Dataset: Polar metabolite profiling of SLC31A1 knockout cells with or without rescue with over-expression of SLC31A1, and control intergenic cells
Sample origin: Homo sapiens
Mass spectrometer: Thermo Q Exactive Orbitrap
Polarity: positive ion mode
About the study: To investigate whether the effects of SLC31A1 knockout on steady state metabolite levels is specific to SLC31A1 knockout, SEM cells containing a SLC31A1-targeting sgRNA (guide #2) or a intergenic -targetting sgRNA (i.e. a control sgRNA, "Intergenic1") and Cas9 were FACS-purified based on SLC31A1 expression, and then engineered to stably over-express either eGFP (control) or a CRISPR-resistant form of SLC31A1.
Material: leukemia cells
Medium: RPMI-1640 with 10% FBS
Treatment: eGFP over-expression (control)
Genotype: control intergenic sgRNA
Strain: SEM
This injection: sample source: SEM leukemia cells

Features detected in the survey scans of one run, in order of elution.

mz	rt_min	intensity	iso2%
302.071	8.73	1.7e6	-
155.081	8.73	9.1e5	-
192.050	8.73	7.0e5	-
184.144	8.73	2.1e5	-
336.326	8.73	1.9e5	-
416.225	8.73	1.8e5	-
98.984	8.75	2.2e5	-
206.066	8.78	1.2e6	-
495.063	8.78	1.0e6	-
603.066	8.78	2.6e5	-
232.044	8.78	2.4e5	-
310.113	8.81	1.9e6	-
391.053	8.81	1.6e6	-
177.043	8.81	1.4e6	-
179.040	8.81	1.4e6	-
258.224	8.81	9.5e5	-
658.067	8.81	4.1e5	-
554.057	8.81	3.5e5	-
135.076	8.81	3.2e5	-
609.057	8.81	2.6e5	-
506.107	8.81	2.2e5	-
285.047	8.83	2.1e6	-
336.053	8.83	2.1e6	-
719.058	8.83	1.7e6	-
393.051	8.83	1.4e6	-
342.044	8.83	1.4e6	-
287.044	8.83	1.3e6	-
283.050	8.83	1.2e6	-
450.048	8.83	1.1e6	-
316.056	8.83	9.9e5	-
389.056	8.83	9.1e5	-
292.103	8.83	7.9e5	-
605.063	8.83	7.3e5	-
607.060	8.83	7.1e5	-
466.058	8.83	6.7e5	-
84.044	8.83	6.2e5	-
289.041	8.83	5.1e5	-
80.948	8.83	4.7e5	-
402.133	8.83	4.1e5	-
662.061	8.83	4.0e5	-
504.091	8.83	3.5e5	-
78.067	8.86	2.3e6	-
503.051	8.86	1.7e6	-
518.039	8.86	1.0e6	-
395.047	8.86	8.8e5	-
124.072	8.86	5.1e5	-
371.042	8.88	2.0e6	-
305.084	8.88	1.9e6	-
388.080	8.88	1.8e6	-
111.092	8.88	1.8e6	-
258.084	8.88	1.6e6	-
385.154	8.88	1.5e6	-
344.073	8.88	1.4e6	-
335.091	8.88	1.2e6	-
387.084	8.88	1.1e6	-
270.110	8.88	1.0e6	-
157.074	8.88	1.0e6	-
377.050	8.88	9.8e5	-
269.094	8.88	9.4e5	-
112.112	8.88	9.2e5	-
98.984	8.88	8.8e5	-
133.072	8.88	8.7e5	-
164.029	8.88	7.7e5	-
399.032	8.88	6.3e5	-
421.054	8.88	5.3e5	-
196.064	8.88	5.3e5	-
203.223	8.88	4.7e5	-
129.102	8.88	4.5e5	-
120.069	8.88	4.4e5	-
109.101	8.88	3.9e5	-
101.017	8.88	3.9e5	-
132.070	8.91	2.2e6	-
114.066	8.91	2.1e6	-
132.072	8.91	2.0e6	-
164.091	8.91	2.0e6	-
414.065	8.91	1.6e6	-
296.065	8.91	1.6e6	-
257.996	8.91	1.5e6	-
87.092	8.91	1.5e6	-
133.063	8.91	1.5e6	-
132.082	8.91	1.4e6	-
111.075	8.91	1.0e6	-
428.112	8.91	1.0e6	-
445.163	8.91	8.8e5	-
240.100	8.91	8.2e5	-
676.064	8.91	7.7e5	-
111.055	8.91	6.9e5	-
343.153	8.91	6.4e5	-
117.076	8.91	6.3e5	-
384.066	8.91	6.1e5	-
247.093	8.91	5.9e5	-
290.134	8.91	5.9e5	-
71.072	8.91	5.2e5	-
91.735	8.91	4.6e5	-
536.117	8.94	2.1e6	-
135.095	8.94	1.8e6	-
405.209	8.94	1.5e6	-
389.180	8.94	1.4e6	-
86.096	8.94	1.2e6	-
431.147	8.94	1.1e6	-
158.165	8.94	1.0e6	-
71.073	8.94	7.7e5	-
318.077	8.94	6.9e5	-
259.025	8.94	6.6e5	-
159.076	8.94	6.6e5	-
145.133	8.94	6.0e5	-
257.658	8.94	5.4e5	-
256.985	8.94	4.8e5	-
612.171	8.96	9.5e5	-
666.131	8.96	6.7e5	-
132.036	8.96	4.5e5	-
104.110	8.99	6.6e5	-
131.082	9.02	3.9e5	-
114.111	9.02	2.2e5	-
104.111	9.04	9.8e5	-
232.082	9.04	7.2e5	-
211.019	9.04	5.7e5	-
217.129	9.04	4.8e5	-
270.054	9.04	4.3e5	-
95.060	9.04	3.5e5	-
231.097	9.04	3.4e5	-
238.092	9.04	3.2e5	-
104.078	9.04	2.5e5	-
100.112	9.07	5.8e5	-
104.112	9.07	4.0e5	-
788.616	9.07	3.9e5	-
309.129	9.07	3.7e5	-
182.084	9.07	3.5e5	-
709.129	9.07	2.7e5	-
113.071	9.07	2.6e5	-
142.123	9.07	2.5e5	-
212.164	9.07	2.0e5	-
125.082	9.07	1.9e5	-
139.123	9.10	1.6e6	-
164.085	9.10	1.5e6	-
141.999	9.10	3.3e5	-
189.087	9.10	2.8e5	-
190.071	9.10	1.9e5	-
137.065	9.10	1.8e5	-
194.066	9.12	1.4e6	-
155.045	9.12	6.4e5	-
193.097	9.12	5.7e5	-
118.065	9.12	5.6e5	-
194.102	9.12	4.4e5	-
162.076	9.12	3.6e5	-
122.084	9.12	3.5e5	-
284.197	9.12	3.5e5	-
115.075	9.12	3.1e5	-
73.076	9.12	2.9e5	-
224.076	9.12	2.8e5	-
144.065	9.12	2.6e5	-
200.164	9.12	2.3e5	-
372.045	9.12	1.7e5	-
377.203	9.15	6.5e5	-
111.055	9.15	5.6e5	-
226.180	9.15	4.8e5	-
170.065	9.15	3.4e5	-
125.107	9.15	3.2e5	-
159.076	9.15	2.4e5	-
194.052	9.15	2.2e5	-
373.040	9.15	1.9e5	-
184.181	9.15	1.7e5	-
167.092	9.15	1.5e5	-
126.055	9.15	1.4e5	-
122.071	9.18	1.9e6	-
72.081	9.18	1.5e6	-
89.107	9.18	5.0e5	-
361.051	9.18	3.0e5	-
213.087	9.18	2.4e5	-
170.165	9.18	2.1e5	-
505.069	9.18	2.1e5	-
145.985	9.18	1.8e5	-
105.113	9.18	1.3e5	-
339.108	9.20	1.6e6	-
345.077	9.20	7.5e5	-
144.048	9.20	7.4e5	-
192.039	9.20	7.0e5	-
171.149	9.20	3.7e5	-
502.137	9.20	3.7e5	-
325.127	9.20	2.5e5	-
85.076	9.20	2.4e5	-
399.032	9.20	2.2e5	-
185.092	9.20	1.8e5	-
188.176	9.20	1.7e5	-
244.191	9.23	2.8e5	-
334.138	9.23	2.5e5	-
399.187	9.23	2.2e5	-
125.038	9.23	2.0e5	-
124.041	9.23	2.0e5	-
229.118	9.26	1.1e6	-
316.127	9.26	1.0e6	-
130.091	9.26	6.8e5	-
686.098	9.26	5.3e5	-
193.134	9.26	2.2e5	-
147.081	9.28	2.3e6	-
235.634	9.28	1.8e6	-
173.056	9.28	1.8e6	-
266.115	9.28	1.3e6	-
151.048	9.28	6.7e5	-
130.058	9.28	6.3e5	-
191.040	9.28	5.8e5	-
304.161	9.28	5.0e5	-
286.151	9.28	4.3e5	-
185.032	9.28	4.2e5	-
147.090	9.28	4.1e5	-
246.181	9.28	3.7e5	-
426.048	9.28	3.4e5	-
147.056	9.28	3.0e5	-
130.031	9.28	2.7e5	-
157.097	9.28	2.5e5	-
130.037	9.28	2.5e5	-
85.028	9.28	2.4e5	-
233.113	9.28	2.3e5	-
428.036	9.28	2.1e5	-
110.027	9.31	2.0e6	-
131.047	9.31	1.5e6	-
73.790	9.31	5.3e5	-
470.261	9.31	4.8e5	-
267.107	9.31	4.5e5	-
358.164	9.31	3.5e5	-
80.049	9.31	3.1e5	-
85.052	9.31	2.7e5	-
131.162	9.31	2.1e5	-
98.096	9.31	1.9e5	-
266.109	9.31	1.8e5	-
147.084	9.34	1.8e6	-
130.056	9.34	1.4e6	-
147.068	9.34	1.1e6	-
130.059	9.34	5.7e5	-
542.068	9.34	4.8e5	-
225.054	9.34	4.5e5	-
152.032	9.34	4.0e5	-
155.107	9.34	3.8e5	-
128.107	9.34	3.6e5	-
117.139	9.34	2.3e5	-
103.955	9.34	1.7e5	-
130.054	9.36	2.0e6	-
147.029	9.36	1.1e6	-
147.122	9.36	9.5e5	-
130.010	9.36	9.2e5	-
147.066	9.36	8.9e5	-
130.042	9.36	7.9e5	-
73.789	9.36	4.2e5	-
143.049	9.36	3.6e5	-
130.061	9.36	3.6e5	-
768.090	9.36	3.3e5	-
108.011	9.36	3.0e5	-
279.159	9.36	2.3e5	-
139.098	9.36	2.3e5	-
127.020	9.36	2.2e5	-
139.086	9.36	2.0e5	-
87.055	9.39	1.8e6	-
169.986	9.39	8.9e5	-
147.125	9.39	7.9e5	-
332.562	9.39	7.4e5	-
147.086	9.39	7.2e5	-
130.034	9.39	3.5e5	-
112.039	9.39	3.4e5	-
147.058	9.39	3.1e5	-
220.081	9.39	2.3e5	-
268.104	9.39	2.0e5	-
213.094	9.39	1.8e5	-
272.172	9.42	9.8e5	-
249.108	9.42	8.9e5	-
244.166	9.42	8.7e5	-
190.118	9.42	6.9e5	-
199.071	9.42	5.2e5	-
523.048	9.42	4.8e5	-
251.036	9.42	3.8e5	-
420.015	9.42	3.0e5	-
259.092	9.42	2.2e5	-
231.097	9.42	2.0e5	-
129.139	9.44	2.3e6	-
167.048	9.44	1.2e6	-
112.112	9.44	1.0e6	-
230.186	9.44	5.4e5	-
329.193	9.44	3.5e5	-
127.021	9.44	2.6e5	-
225.123	9.44	1.6e5	-
230.044	9.44	1.6e5	-
400.244	9.44	1.6e5	-
235.913	9.44	1.5e5	-
473.120	9.47	2.2e6	6
86.060	9.47	1.7e6	-
88.039	9.47	8.3e5	-
389.178	9.47	6.7e5	-
398.033	9.47	5.6e5	-
148.004	9.47	5.0e5	-
74.024	9.47	4.9e5	-
157.061	9.47	4.6e5	-
276.156	9.47	2.6e5	-
124.041	9.47	2.0e5	-
186.017	9.47	1.9e5	-
313.175	9.47	1.5e5	-
294.054	9.50	4.3e5	-
133.056	9.50	3.8e5	-
176.103	9.50	3.3e5	-
112.051	9.50	2.6e5	-
387.199	9.50	2.3e5	-
316.982	9.50	2.0e5	-
72.044	9.50	1.8e5	-
230.140	9.50	1.6e5	-
146.980	9.52	1.9e6	-
134.058	9.52	3.7e5	-
502.065	9.52	3.1e5	-
344.066	9.52	2.6e5	-
358.072	9.52	2.4e5	-
152.034	9.52	2.3e5	-
193.134	9.52	2.1e5	-
255.169	9.52	1.9e5	-
205.118	9.52	1.8e5	-
171.017	9.52	1.8e5	-
133.069	9.52	1.8e5	-
301.187	9.52	1.6e5	-
139.050	9.52	1.4e5	-
185.960	9.52	1.4e5	-
288.119	9.52	1.3e5	-
190.071	9.55	2.3e6	-
147.168	9.55	1.3e6	-
172.060	9.55	6.1e5	-
227.148	9.55	4.8e5	-
177.025	9.55	4.4e5	-
233.077	9.55	4.2e5	-
361.172	9.55	3.8e5	-
304.114	9.55	3.8e5	-
219.134	9.55	3.5e5	-
419.189	9.55	3.0e5	-
104.067	9.55	2.7e5	-
255.059	9.55	2.7e5	-
134.045	9.55	1.8e5	-
144.065	9.55	1.8e5	-
262.144	9.55	1.7e5	-
108.056	9.55	1.6e5	-
141.051	9.55	1.6e5	-
276.196	9.55	1.6e5	-
228.027	9.55	1.4e5	-
372.046	9.55	1.3e5	-
212.053	9.58	1.2e6	-
263.087	9.58	7.1e5	-
169.133	9.58	2.1e5	-
218.186	9.58	2.0e5	-
126.055	9.58	1.7e5	-
263.074	9.58	1.6e5	-
273.254	9.58	1.6e5	-
139.018	9.58	1.5e5	-
105.068	9.58	1.4e5	-
285.069	9.58	1.4e5	-
252.159	9.58	1.3e5	-
100.076	9.60	1.0e6	-
229.199	9.60	2.8e5	-
245.077	9.60	2.3e5	-
333.107	9.60	2.2e5	-
176.092	9.60	2.1e5	-
243.207	9.60	1.9e5	-
166.064	9.60	1.7e5	-
240.142	9.60	1.6e5	-
186.149	9.60	1.4e5	-
158.081	9.60	1.4e5	-
101.060	9.63	1.6e6	-
158.165	9.63	1.3e6	-
90.091	9.63	1.3e6	-
227.114	9.63	9.2e5	-
164.067	9.63	8.0e5	-
128.071	9.63	5.1e5	-
377.050	9.63	4.6e5	-
227.103	9.63	4.3e5	-
185.056	9.63	3.9e5	-
267.097	9.63	3.8e5	-
202.071	9.63	3.2e5	-
203.114	9.63	2.6e5	-
104.074	9.63	2.6e5	-
142.123	9.63	2.4e5	-
120.044	9.63	2.3e5	-
125.038	9.63	2.1e5	-
399.033	9.63	2.1e5	-
122.081	9.63	1.8e5	-
184.181	9.63	1.7e5	-
213.122	9.63	1.6e5	-
195.122	9.63	1.5e5	-
105.066	9.63	1.4e5	-
168.077	9.63	1.4e5	-
104.073	9.63	1.3e5	-
162.076	9.66	4.0e5	-
219.097	9.66	2.3e5	-
309.129	9.66	2.0e5	-
116.064	9.66	1.9e5	-
171.185	9.66	1.9e5	-
100.039	9.66	1.7e5	-
245.113	9.66	1.4e5	-
118.065	9.68	6.9e5	-
115.075	9.68	4.6e5	-
229.082	9.68	4.1e5	-
202.216	9.68	3.9e5	-
274.103	9.68	2.4e5	-
192.087	9.68	1.5e5	-
250.093	9.71	2.3e6	-
129.139	9.71	1.7e6	-
234.077	9.71	1.3e6	-
252.108	9.71	1.3e6	-
202.155	9.71	8.5e5	-
